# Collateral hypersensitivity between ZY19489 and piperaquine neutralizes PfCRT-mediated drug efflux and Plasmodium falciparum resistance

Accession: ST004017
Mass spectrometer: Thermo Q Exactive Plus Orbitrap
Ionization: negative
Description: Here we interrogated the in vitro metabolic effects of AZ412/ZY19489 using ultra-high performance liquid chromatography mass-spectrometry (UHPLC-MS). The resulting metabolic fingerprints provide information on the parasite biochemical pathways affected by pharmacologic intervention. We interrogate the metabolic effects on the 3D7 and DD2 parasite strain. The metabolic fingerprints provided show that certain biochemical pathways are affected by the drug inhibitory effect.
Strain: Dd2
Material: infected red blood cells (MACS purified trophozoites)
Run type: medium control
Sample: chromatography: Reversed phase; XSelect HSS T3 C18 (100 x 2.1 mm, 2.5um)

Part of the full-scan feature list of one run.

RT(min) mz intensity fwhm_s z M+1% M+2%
0.10 87.045 5.6e6 4 - - -
0.12 87.045 5.7e6 4 - - -
0.15 87.045 4.0e6 3 - - -
0.19 87.045 5.2e6 2 - - -
0.23 87.045 5.9e6 6 - - -
0.23 141.092 7.9e5 5 - - -
0.24 155.071 1.1e6 5 - - -
0.24 157.087 8.6e5 5 - - -
0.24 114.056 6.8e5 5 - - -
0.28 87.045 4.6e6 3 - - -
0.28 141.017 8.1e5 3 - - -
0.29 156.103 1.6e6 8 - - -
0.30 87.045 5.3e6 3 - - -
0.30 157.087 9.1e5 8 - - -
0.30 141.017 9.0e5 8 - - -
0.30 141.092 8.1e5 8 - - -
0.36 87.045 4.9e6 4 - - -
0.41 87.045 5.1e6 3 - - -
0.43 87.045 5.6e6 3 - - -
0.47 87.045 5.2e6 4 - - -
0.50 87.045 4.7e6 3 - - -
0.51 157.087 9.0e5 48 - - -
0.51 141.092 8.0e5 48 - - -
0.54 87.045 4.9e6 3 - - -
0.54 141.017 8.6e5 3 - - -
0.56 141.017 1.1e6 17 - - -
0.60 87.045 5.8e6 7 - - -
0.62 87.045 4.9e6 7 - - -
0.77 87.045 5.5e6 3 - - -
0.82 201.025 2.7e6 5 1 6 14
0.87 87.045 4.3e6 2 - - -
0.96 141.017 2.9e7 7 1 0 -
0.97 87.045 4.6e6 4 - - -
1.09 114.056 8.5e5 47 - - -
1.09 308.208 7.3e5 49 1 15 -
1.10 156.103 1.8e6 48 - - -
1.12 87.045 5.8e6 4 - - -
1.16 87.045 5.0e6 3 - - -
1.19 141.017 5.5e7 8 - - -
1.19 797.042 1.4e6 14 1 18 5
1.20 715.039 3.1e6 13 1 17 4
1.20 551.032 5.6e6 14 1 16 3
1.20 633.035 3.8e6 13 1 16 4
1.20 127.001 8.7e5 23 - - -
1.20 169.048 7.3e5 26 - - -
1.23 470.032 9.0e5 14 1 19 3
1.30 403.000 1.0e6 12 1 12 7
1.30 320.997 9.9e5 12 1 9 7
1.30 567.006 8.0e5 12 1 18 -
1.30 485.003 7.7e5 13 1 15 8
1.31 141.017 7.8e7 9 1 0 1
1.31 305.023 1.8e7 13 1 9 2
1.31 223.020 1.6e7 16 1 7 1
1.31 387.026 1.2e7 14 1 11 2
1.31 469.029 7.3e6 15 - - -
1.31 142.020 3.6e6 3 1 2 1
1.31 127.001 1.1e6 7 - - -
1.31 169.048 8.6e5 3 1 6 -
1.31 291.007 8.3e5 27 - - -
1.31 156.991 7.3e5 3 - - -
1.32 255.107 3.7e6 4 1 8 -
1.32 337.111 1.9e6 4 1 11 -
1.32 213.049 1.7e6 5 1 7 -
1.32 419.114 1.4e6 4 1 11 -
1.32 501.117 8.9e5 4 1 15 -
1.32 179.056 8.7e5 6 1 6 -
1.32 283.028 8.3e5 5 1 5 13
1.32 201.025 7.0e5 6 1 7 14
1.32 583.120 6.9e5 3 1 22 -
1.32 236.065 6.9e5 4 1 8 -
1.33 173.104 6.2e6 4 1 7 -
1.33 186.038 1.7e6 6 1 6 -
1.33 154.062 9.5e5 4 1 7 -
1.34 239.077 1.8e6 6 1 8 -
1.35 200.054 2.4e6 5 1 7 -
1.35 131.046 1.8e6 5 1 5 -
1.35 212.054 9.9e5 6 1 7 -
1.35 226.145 7.0e5 361 - - -
1.35 165.078 6.8e5 5 1 8 -
1.36 130.051 1.8e6 4 1 7 5
1.36 118.051 1.8e6 5 1 5 -
1.36 157.087 7.1e5 342 1 9 -
1.37 156.103 1.5e6 60 1 9 -
1.37 159.102 8.3e5 344 - - -
1.38 87.045 5.2e6 10 1 4 -
1.38 114.056 1.3e6 5 - - -
1.38 164.039 1.2e6 7 1 5 5
1.40 141.017 2.4e7 5 - - -
1.42 114.056 3.1e6 2 - - -
1.45 196.059 2.0e6 8 1 8 1
1.45 278.062 7.3e5 9 1 9 -
1.46 114.056 4.1e6 8 1 6 -
1.47 141.017 1.9e7 5 - - -
1.63 116.072 1.3e6 2 - - -
1.66 87.045 5.4e6 10 - - -
1.66 308.208 7.7e5 281 1 16 2
1.66 196.061 7.1e5 4 1 10 -
1.66 218.140 6.9e5 306 1 11 -
1.66 280.176 6.8e5 212 1 13 -
1.68 198.075 3.0e6 7 1 8 -
1.69 116.072 2.0e7 2 1 0 -
1.69 255.133 3.1e6 4 1 12 1
1.69 117.075 1.1e6 5 1 2 -
1.71 116.072 1.9e7 5 1 0 -
1.78 141.017 8.1e6 7 - - -
1.83 87.045 4.9e6 18 - - -
2.04 148.044 2.1e6 2 - - -
2.08 230.047 8.4e5 8 1 7 4
2.09 148.044 6.4e6 4 1 6 5
2.10 148.044 6.6e6 4 1 6 5
2.10 141.017 2.8e6 4 - - -
2.14 168.066 1.2e6 8 1 8 -
2.15 87.045 4.9e6 8 - - -
2.21 141.017 3.2e6 17 - - -
2.22 87.045 4.4e6 4 - - -
2.24 141.092 7.0e5 335 - - -
2.30 95.025 7.7e5 3 1 5 -
2.44 156.103 1.5e6 30 - - -
2.44 155.071 8.8e5 337 - - -
2.49 87.045 4.6e6 7 - - -
2.50 141.017 2.1e6 5 - - -
2.52 130.087 1.4e6 2 - - -
2.58 130.087 4.1e7 3 1 8 1
2.60 87.045 4.0e6 2 - - -
2.60 283.164 1.7e6 8 1 13 1
2.60 261.182 8.4e5 7 1 13 -
2.61 130.087 3.8e7 4 1 9 1
2.64 87.045 3.8e6 2 - - -
2.66 87.045 4.0e6 2 - - -
2.66 131.090 2.3e6 4 - - -
2.69 157.062 2.0e6 4 1 6 -
2.70 87.045 4.5e6 4 - - -
2.73 141.017 1.1e6 8 1 5 -
2.78 130.087 3.4e7 4 - - -
2.81 87.045 4.4e6 4 - - -
2.83 130.087 4.1e7 5 1 0 1
2.83 131.090 3.3e6 6 1 4 1
2.84 283.164 1.7e6 9 1 13 1
2.84 261.182 1.2e6 6 1 13 -
2.94 87.045 4.9e6 5 - - -
2.96 116.928 7.2e5 96 - - -
2.98 383.122 9.9e5 7 1 19 2
2.99 180.066 1.6e7 7 1 10 1
2.99 361.141 1.8e6 6 1 20 2
3.00 146.046 4.3e6 2 - - -
3.05 146.046 6.4e6 3 - - -
3.09 146.046 5.3e6 6 - - -
3.24 87.045 4.5e6 13 - - -
3.26 156.103 1.4e6 50 - - -
3.27 87.045 4.8e6 6 - - -
3.27 132.030 2.6e6 5 - - -
3.29 132.030 2.7e6 3 - - -
3.37 132.030 3.4e6 6 - - -
3.40 87.045 5.0e6 9 - - -
3.41 132.030 4.2e6 8 - - -
3.47 146.046 5.2e6 6 - - -
3.47 130.087 1.3e6 17 - - -
3.50 146.046 1.1e7 4 - - -
3.53 132.030 4.2e6 7 - - -
3.56 146.046 1.6e7 2 1 0 1
3.56 147.049 8.9e5 8 1 2 -
3.57 146.046 1.5e7 7 1 0 1
3.64 132.030 3.9e6 10 - - -
3.67 87.045 4.5e6 14 - - -
3.67 156.103 1.3e6 182 - - -
3.78 132.030 3.8e6 3 - - -
3.90 87.045 4.4e6 15 - - -
3.97 132.030 1.4e7 2 - - -
4.00 132.030 1.7e7 7 1 0 -
4.00 87.045 3.3e6 3 - - -
4.03 132.030 1.6e7 3 1 5 1
4.03 87.045 4.4e6 11 - - -
4.03 287.050 8.5e5 11 - - -
4.17 141.017 1.1e6 11 - - -
4.19 87.045 4.6e6 6 - - -
4.20 87.045 4.0e6 2 - - -
4.20 141.017 1.2e6 8 - - -
4.25 87.045 4.1e6 3 - - -
4.30 87.045 3.6e6 3 - - -
4.51 87.045 4.2e6 7 - - -
4.56 141.017 1.2e6 12 - - -
4.59 141.017 1.2e6 5 - - -
4.74 87.045 3.9e6 18 - - -
4.95 87.045 4.2e6 4 - - -
4.99 87.045 3.7e6 3 - - -
5.49 141.017 1.0e6 38 - - -
5.54 152.002 1.3e6 10 1 3 5
5.69 141.017 1.0e6 12 - - -
6.24 87.045 4.2e6 3 - - -
6.37 87.045 3.4e6 3 - - -
6.39 164.072 1.5e6 3 - - -
6.42 164.072 5.7e6 3 1 0 -
6.43 87.045 3.6e6 9 - - -
6.47 197.808 9.6e6 46 1 2 47
6.47 195.811 8.1e6 46 - - -
6.47 164.072 7.4e6 5 1 9 -
6.47 134.895 1.0e6 9 - - -
6.47 201.802 1.0e6 40 - - -
6.47 200.048 9.7e5 7 1 10 36
6.54 87.045 3.6e6 3 - - -
6.67 144.035 7.9e5 9 - - -
6.68 87.045 2.9e6 23 - - -
6.74 144.035 7.9e5 4 - - -
6.79 144.035 8.4e5 4 1 5 67
6.80 96.970 8.9e5 3 - - -
6.81 132.946 8.8e5 2 - - -
6.86 200.098 4.8e6 21 1 9 67
6.86 134.943 1.5e6 3 - - -
6.88 96.970 1.1e7 2 - - -
6.88 132.946 5.8e6 4 - - -
6.89 96.969 1.4e7 4 - - -
6.90 134.943 2.9e6 2 - - -
6.93 96.969 2.9e7 4 - - -
6.94 132.946 1.1e7 6 1 0 -
6.94 136.891 6.9e5 9 - - -
6.96 96.970 3.7e7 2 - - -
6.96 134.895 2.0e6 7 - - -
6.97 96.969 5.5e7 2 - - -
6.99 96.969 6.5e7 4 - - -
7.03 96.969 8.8e7 3 - - -
7.03 132.946 1.2e7 6 - - -
7.03 134.943 4.2e6 24 - - -
7.04 96.969 9.7e7 3 - - -
7.05 96.969 1.1e8 3 - - -
7.06 132.946 1.1e7 2 - - -
7.07 134.895 1.1e6 3 - - -
7.08 96.970 1.0e8 2 - - -
7.08 200.098 8.8e5 6 - - -
7.11 96.969 1.5e8 5 - - -
7.14 96.962 9.7e5 2 - - -
7.14 116.072 7.1e5 5 - - -
7.15 194.946 1.1e8 26 - - -
7.15 292.923 5.7e7 25 - - -
7.15 390.900 1.7e7 25 - - -
7.15 196.950 1.8e6 27 - - -
7.15 294.927 1.4e6 27 - - -
7.15 96.976 9.5e5 2 - - -
7.19 96.969 1.4e8 2 1 0 -
7.19 130.087 3.0e6 20 - - -
7.19 87.045 2.4e6 6 - - -
7.19 164.072 8.6e5 3 - - -
7.19 140.976 7.0e5 9 - - -
7.19 116.072 7.0e5 2 - - -
7.20 96.969 1.7e8 2 1 0 -
7.20 194.951 9.9e5 17 1 9 -
7.23 176.936 3.1e7 26 - - -
7.23 87.045 2.3e6 3 - - -
7.24 96.969 1.6e8 2 - - -
7.24 98.974 1.4e6 22 - - -
7.26 488.877 6.6e6 25 - - -
7.26 586.854 3.4e6 24 - - -
7.26 684.831 1.4e6 24 - - -
7.26 194.942 7.9e5 10 - - -
7.29 96.969 1.2e8 2 - - -
7.29 87.045 2.7e6 10 - - -
7.33 96.969 1.4e8 8 - - -
7.35 132.946 1.7e7 2 - - -
7.35 208.074 7.3e5 2 - - -
7.36 197.808 1.4e7 2 1 2 47
7.37 195.811 1.1e7 3 - - -
7.37 201.802 1.4e6 3 - - -
7.37 208.074 1.4e6 3 1 8 30
7.38 132.946 2.6e7 5 1 0 35
7.38 134.895 3.5e6 6 - - -
7.38 136.891 1.2e6 11 - - -
7.39 132.946 2.5e7 2 1 0 37
7.40 258.157 1.1e6 4 - - -
7.41 200.097 2.5e6 6 - - -
7.41 214.113 7.0e5 4 1 9 65
7.42 130.087 3.3e6 7 - - -
7.43 164.072 7.9e5 33 - - -
7.44 130.087 3.9e6 9 - - -
7.44 116.072 1.1e6 22 1 6 -
7.45 134.895 2.8e6 5 - - -
7.46 96.970 2.7e7 5 - - -
7.50 87.045 1.7e6 2 - - -
7.52 96.970 1.3e7 2 - - -
7.52 200.098 2.7e6 29 1 9 67
7.53 87.045 2.0e6 8 - - -
7.62 96.970 6.5e6 9 - - -
7.62 132.946 3.2e6 9 - - -
7.62 130.087 2.6e6 5 - - -
7.67 130.087 2.3e6 3 - - -
7.71 130.087 2.3e6 3 - - -
7.80 87.045 7.8e5 4 - - -
7.85 130.087 2.3e6 8 - - -
7.86 128.035 1.4e6 8 - - -
7.87 96.970 1.9e6 10 - - -
7.88 256.160 3.5e6 19 1 13 66
7.89 128.035 1.1e7 2 1 7 -
7.89 117.019 1.5e6 3 - - -
7.89 164.012 8.8e5 2 - - -
7.89 89.024 8.7e5 13 - - -
7.89 226.145 7.2e5 121 1 17 -
7.89 87.045 6.8e5 4 - - -
7.93 89.024 1.0e6 2 1 4 -
7.94 128.035 6.2e8 2 1 7 1
7.94 129.038 3.9e7 2 1 12 2
7.94 117.019 3.3e6 5 1 4 -
7.95 164.012 3.4e7 3 1 6 37
7.95 199.969 1.5e7 2 1 4 9
7.96 127.828 9.7e5 2 - - -
7.96 116.035 7.3e5 13 1 6 -
7.96 158.046 6.9e5 5 - - -
7.97 128.035 6.5e8 3 1 0 1
7.97 129.038 3.9e7 2 1 12 2
7.97 89.024 1.0e6 5 - - -
7.97 114.056 7.3e5 7 - - -
7.97 94.981 6.6e5 4 - - -
7.97 257.078 8.8e6 5 1 10 1
7.98 128.035 6.9e8 5 1 0 -
7.99 87.045 1.7e6 4 - - -
8.00 144.030 2.7e6 6 1 6 -
8.00 226.012 1.4e6 5 1 5 -
8.00 114.056 9.7e5 76 1 7 -
8.00 126.020 7.4e5 7 - - -
8.01 130.087 4.5e6 8 - - -
8.01 130.040 1.7e6 2 - - -
8.01 128.047 1.0e6 2 - - -
8.01 197.808 1.0e6 6 - - -
8.04 116.072 1.3e6 32 - - -
8.04 195.811 8.6e5 9 - - -
8.05 89.024 9.5e5 4 - - -
8.06 96.970 1.9e6 10 - - -
8.07 139.015 8.5e5 2 - - -
8.08 129.038 3.3e6 4 - - -
8.09 130.087 3.9e6 10 1 8 -
8.09 132.946 7.9e5 12 - - -
8.10 139.015 2.1e6 6 1 6 -
8.12 134.895 1.0e6 17 - - -
8.12 164.072 8.0e5 27 1 9 -
8.14 183.974 1.7e6 7 1 3 9
8.15 128.035 3.1e7 8 - - -
8.17 87.045 2.0e6 2 - - -
8.23 87.045 2.3e6 5 - - -
8.23 89.024 1.2e6 14 1 4 -
8.24 130.087 3.8e6 10 - - -
8.27 141.017 1.7e6 13 - - -
8.34 89.024 1.2e6 5 - - -
8.36 141.017 2.2e6 8 - - -
8.39 87.045 2.3e6 6 - - -
8.43 87.045 2.2e6 3 - - -
8.45 159.103 7.9e5 90 - - -
8.51 141.017 2.5e6 13 - - -
8.64 96.970 1.1e6 3 - - -
8.68 87.045 2.8e6 3 - - -
8.71 203.083 8.5e5 6 1 11 -
8.72 141.017 2.9e6 14 - - -
8.72 96.970 1.2e6 10 - - -
8.72 155.071 7.3e5 90 - - -
8.72 153.015 6.8e5 61 - - -
8.75 130.087 1.8e6 34 - - -
8.76 128.035 1.5e6 30 - - -
8.91 89.024 1.2e6 7 - - -
9.10 89.024 9.7e5 14 - - -
9.13 87.045 3.3e6 35 - - -
9.13 141.017 3.2e6 28 1 5 1
9.26 146.966 9.0e5 3 - - -
9.27 87.045 3.0e6 3 - - -
9.27 124.984 7.0e5 3 - - -
9.29 87.045 2.9e6 2 - - -
9.30 146.966 2.2e6 3 - - -
9.32 87.045 3.1e6 8 - - -
9.33 87.045 3.0e6 3 - - -
9.36 87.045 2.8e6 3 - - -
9.36 146.966 2.5e6 7 - - -
9.39 146.966 2.4e6 3 - - -
9.40 87.045 3.0e6 3 - - -
9.41 124.984 2.9e6 4 - - -
9.41 130.087 1.1e6 13 - - -
9.43 146.966 2.4e6 3 - - -
9.45 87.045 2.9e6 4 - - -
9.50 87.045 3.2e6 3 - - -
9.50 141.017 1.7e6 7 - - -
9.51 326.193 8.7e5 21 1 12 -
10.06 141.017 2.0e6 37 - - -
10.23 141.017 1.5e6 10 - - -
10.30 141.017 1.5e6 10 - - -
10.44 214.181 7.3e5 8 - - -
10.49 141.017 1.5e6 9 - - -
10.61 141.017 1.5e6 2 - - -
10.62 214.181 7.6e5 7 - - -
10.69 214.181 8.1e5 5 - - -
10.91 214.181 9.7e5 13 - - -
11.02 141.017 1.6e6 3 - - -
11.03 214.181 1.1e6 9 - - -
11.19 141.017 1.8e6 5 - - -
11.20 214.181 1.2e6 5 1 13 -
11.25 141.017 1.7e6 9 - - -
11.37 141.017 1.7e6 9 - - -
11.40 214.181 9.9e5 128 - - -
11.54 141.017 1.7e6 5 - - -
11.64 141.017 1.8e6 9 - - -
11.76 141.017 1.8e6 3 - - -
11.77 218.140 7.1e5 80 - - -
11.88 141.017 1.9e6 9 - - -
12.09 172.098 8.7e5 32 - - -
12.21 141.017 1.8e6 13 - - -
12.23 218.104 2.6e6 3 1 11 1
12.23 233.103 2.0e6 32 1 11 1
